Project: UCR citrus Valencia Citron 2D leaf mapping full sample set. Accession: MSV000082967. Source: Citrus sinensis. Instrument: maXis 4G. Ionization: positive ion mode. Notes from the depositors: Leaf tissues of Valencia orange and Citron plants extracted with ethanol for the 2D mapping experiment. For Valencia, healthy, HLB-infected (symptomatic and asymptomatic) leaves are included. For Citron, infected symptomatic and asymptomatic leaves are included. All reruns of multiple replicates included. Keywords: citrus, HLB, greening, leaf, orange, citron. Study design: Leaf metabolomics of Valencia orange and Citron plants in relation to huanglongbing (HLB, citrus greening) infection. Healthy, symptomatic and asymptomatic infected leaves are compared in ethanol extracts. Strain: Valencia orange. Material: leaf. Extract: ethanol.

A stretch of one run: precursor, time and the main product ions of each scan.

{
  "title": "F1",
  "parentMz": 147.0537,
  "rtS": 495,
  "mass_to_charge": [123.963, 129.067, 129.975, 130.028, 131.085, 132.090, 147.054],
  "intensity": [17, 8, 11, 8, 7, 5, 100]
}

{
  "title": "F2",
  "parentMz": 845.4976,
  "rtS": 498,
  "mass_to_charge": [438.714, 535.292, 552.283, 623.305, 650.098, 748.442, 807.991, 842.502, 843.536, 845.502],
  "intensity": [8, 17, 8, 8, 9, 8, 16, 10, 8, 100]
}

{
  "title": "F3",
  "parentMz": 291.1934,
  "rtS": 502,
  "mass_to_charge": [121.100, 153.005, 157.097, 159.118, 167.101, 185.033, 185.130, 243.952, 273.178, 291.191],
  "intensity": [10, 32, 14, 10, 15, 10, 13, 11, 11, 100]
}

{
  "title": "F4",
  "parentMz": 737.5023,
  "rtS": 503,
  "mass_to_charge": [89.061, 307.174, 325.082, 433.186, 439.282, 450.284, 590.204, 703.724, 735.440, 737.504],
  "intensity": [8, 6, 4, 5, 5, 6, 5, 6, 5, 100]
}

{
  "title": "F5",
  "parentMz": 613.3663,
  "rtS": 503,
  "mass_to_charge": [247.052, 291.199, 333.200, 338.653, 341.301, 343.223, 345.049, 449.387, 531.431, 613.366],
  "intensity": [10, 13, 28, 14, 12, 11, 10, 15, 11, 100]
}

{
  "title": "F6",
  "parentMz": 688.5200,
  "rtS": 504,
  "mass_to_charge": [95.045, 147.040, 153.927, 177.111, 301.266, 458.920, 638.259, 671.476, 672.500, 688.517],
  "intensity": [38, 33, 35, 43, 41, 28, 27, 63, 36, 100]
}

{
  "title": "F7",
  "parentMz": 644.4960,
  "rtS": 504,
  "mass_to_charge": [89.063, 115.139, 133.082, 214.209, 275.206, 297.168, 421.253, 598.722, 627.474, 644.502],
  "intensity": [26, 22, 60, 25, 26, 21, 31, 30, 43, 100]
}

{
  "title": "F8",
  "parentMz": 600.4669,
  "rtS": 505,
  "mass_to_charge": [89.058, 133.084, 177.117, 233.015, 311.356, 313.286, 368.691, 583.445, 584.439, 600.474],
  "intensity": [20, 42, 17, 9, 9, 10, 9, 16, 19, 100]
}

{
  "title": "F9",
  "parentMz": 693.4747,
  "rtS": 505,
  "mass_to_charge": [149.130, 269.171, 329.162, 331.243, 349.236, 425.220, 541.378, 547.631, 658.438, 693.484],
  "intensity": [10, 8, 9, 10, 11, 10, 9, 9, 8, 100]
}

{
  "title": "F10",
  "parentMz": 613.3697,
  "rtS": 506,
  "mass_to_charge": [248.128, 281.171, 333.206, 351.181, 389.225, 390.229, 520.235, 607.687, 611.293, 613.371],
  "intensity": [6, 9, 18, 6, 16, 10, 6, 5, 6, 100]
}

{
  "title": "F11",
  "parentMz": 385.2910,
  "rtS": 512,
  "mass_to_charge": [177.065, 308.021, 309.057, 331.902, 385.291],
  "intensity": [8, 5, 8, 9, 100]
}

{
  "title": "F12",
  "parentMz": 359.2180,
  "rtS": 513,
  "mass_to_charge": [109.087, 209.134, 215.058, 288.952, 298.847, 312.933, 323.920, 336.894, 350.146, 359.222],
  "intensity": [8, 6, 4, 10, 6, 4, 4, 7, 4, 100]
}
